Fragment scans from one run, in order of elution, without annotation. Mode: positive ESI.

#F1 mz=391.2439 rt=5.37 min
391.2464 / 999; 371.1844 / 51; 369.1139 / 49; 369.0193 / 51; 364.1386 / 78
358.0519 / 73; 353.1464 / 51; 347.1862 / 80; 344.0228 / 46; 333.1301 / 46
325.8817 / 44; 314.9771 / 78; 299.8795 / 44; 277.2067 / 53; 252.9274 / 51
231.2309 / 44; 229.9444 / 53; 190.9514 / 58; 174.9978 / 51; 166.0644 / 49
100.0121 / 82; 85.0245 / 44

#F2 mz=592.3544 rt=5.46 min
592.3501 / 999; 572.0411 / 95; 566.3405 / 74; 563.9993 / 82; 562.2189 / 126
548.9948 / 74; 544.1473 / 89; 506.9867 / 68; 459.1194 / 76; 453.0509 / 74
430.1726 / 66; 426.0849 / 71; 410.3444 / 68; 403.1093 / 95; 301.2707 / 134
260.0626 / 66; 257.1279 / 68; 242.9963 / 63; 232.9324 / 76; 205.1186 / 92
188.0394 / 113; 182.9349 / 76

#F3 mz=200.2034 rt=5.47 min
200.2031 / 999; 192.9417 / 72; 187.9953 / 111; 178.8072 / 111; 177.9567 / 65
176.9761 / 62; 174.0777 / 78; 154.1059 / 55; 140.9557 / 52; 129.8701 / 124
128.9454 / 85; 111.9439 / 65; 88.0794 / 91; 82.9788 / 82

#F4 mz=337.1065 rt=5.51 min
337.1071 / 999; 323.2507 / 101; 322.2708 / 91; 321.1518 / 75; 321.0040 / 54
317.9929 / 54; 315.1300 / 72; 296.9980 / 96; 288.1527 / 54; 276.9796 / 60
275.7840 / 65; 272.0008 / 57; 271.0688 / 54; 264.9771 / 62; 261.8918 / 67
258.9611 / 54; 209.8894 / 65; 183.1190 / 62; 181.9782 / 72; 159.0880 / 52
148.0948 / 101; 121.1020 / 80

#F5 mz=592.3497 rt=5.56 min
592.3510 / 999; 564.3599 / 113; 558.4864 / 69; 545.9770 / 61; 544.3461 / 69
543.2730 / 54; 536.4448 / 66; 530.0210 / 64; 524.9948 / 64; 489.8179 / 86
473.3520 / 69; 451.2734 / 71; 428.0038 / 96; 407.1680 / 54; 402.1624 / 74
341.0078 / 56; 307.2452 / 71; 260.9134 / 66; 210.1240 / 88; 144.9857 / 61
121.1006 / 59; 120.0241 / 59

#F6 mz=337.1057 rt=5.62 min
337.1063 / 999; 335.2191 / 100; 335.1974 / 97; 335.1577 / 83; 331.2249 / 183
331.1136 / 64; 321.2548 / 92; 317.1780 / 89; 315.9007 / 58; 312.1702 / 64
264.0833 / 69; 262.1029 / 69; 261.1015 / 122; 248.9544 / 58; 243.1362 / 114
243.0930 / 58; 221.1453 / 72; 214.0703 / 69; 200.7864 / 92; 185.0879 / 72
174.9521 / 61; 158.9936 / 89

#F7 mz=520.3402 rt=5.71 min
520.3465 / 558; 509.6036 / 75; 499.5208 / 75; 488.5881 / 69; 486.5124 / 80
476.5656 / 128; 468.9991 / 86; 453.8930 / 80; 428.5240 / 72; 425.1280 / 75
415.3246 / 103; 374.8222 / 75; 332.1369 / 89; 322.8708 / 94; 290.0968 / 83
279.8321 / 72; 277.1573 / 72; 184.0756 / 999; 154.9353 / 94; 125.0017 / 108
95.0839 / 67; 86.0993 / 136

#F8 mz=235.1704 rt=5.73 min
235.1717 / 999; 228.9823 / 76; 223.1578 / 69; 220.0204 / 69; 213.9999 / 57
189.0012 / 95; 181.9113 / 95; 181.0201 / 98; 179.1068 / 170; 166.0135 / 54
123.0776 / 154; 105.0702 / 66; 85.0986 / 54

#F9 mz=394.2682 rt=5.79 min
394.2702 / 999; 371.7740 / 244; 371.7393 / 235; 352.2249 / 210; 318.0842 / 252
316.9477 / 210; 313.2056 / 218; 309.1798 / 277; 258.1688 / 218; 239.2340 / 202
232.9397 / 218; 214.0056 / 202; 210.8996 / 269; 206.9276 / 202; 189.1287 / 202
189.0455 / 202; 189.0060 / 235; 186.0959 / 252; 184.0683 / 202; 179.1443 / 227
103.0441 / 235; 99.9810 / 277

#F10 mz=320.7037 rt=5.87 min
320.7038 / 999; 312.1946 / 64; 312.1273 / 26; 311.9317 / 37; 311.8926 / 32
311.7005 / 532; 303.1961 / 32; 302.6915 / 67; 290.2000 / 29; 289.1840 / 44
261.1552 / 28; 260.1399 / 35; 256.0338 / 29; 255.1571 / 75; 250.8912 / 25
246.1548 / 26; 229.1404 / 25; 221.1185 / 26; 209.0905 / 25; 204.1165 / 28
171.0529 / 29; 151.0744 / 32

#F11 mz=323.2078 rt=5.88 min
323.2101 / 37; 321.2371 / 59; 321.2066 / 226; 320.7033 / 999; 317.3252 / 24
312.7052 / 49; 312.2028 / 169; 311.9360 / 36; 311.8721 / 38; 311.6998 / 496
303.1934 / 53; 302.6921 / 66; 293.6867 / 50; 273.1838 / 28; 267.1524 / 33
260.1385 / 37; 255.1562 / 57; 246.1429 / 33; 233.1261 / 24; 227.1219 / 49
212.1180 / 31; 170.0472 / 26

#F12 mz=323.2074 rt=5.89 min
323.2101 / 90; 321.6827 / 70; 321.2050 / 403; 320.7034 / 999; 317.1764 / 63
313.6990 / 95; 312.6945 / 59; 312.1944 / 301; 311.9076 / 68; 311.6999 / 469
303.2010 / 92; 302.6958 / 71; 293.6871 / 116; 288.6950 / 50; 267.7615 / 70
267.1508 / 117; 255.1586 / 133; 251.1381 / 50; 233.1282 / 67; 208.8725 / 54
190.0827 / 67; 187.0974 / 66

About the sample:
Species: Homo sapiens
MS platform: impact
Study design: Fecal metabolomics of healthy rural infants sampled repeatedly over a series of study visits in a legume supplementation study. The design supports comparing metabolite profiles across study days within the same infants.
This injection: method: C18 reverse phase, ESI positive, Maxis Impact HD; time: day 2; material: feces; clinical group: healthy; extract: ethanol-water (9:1)
Data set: Malawi Legume Study
MassIVE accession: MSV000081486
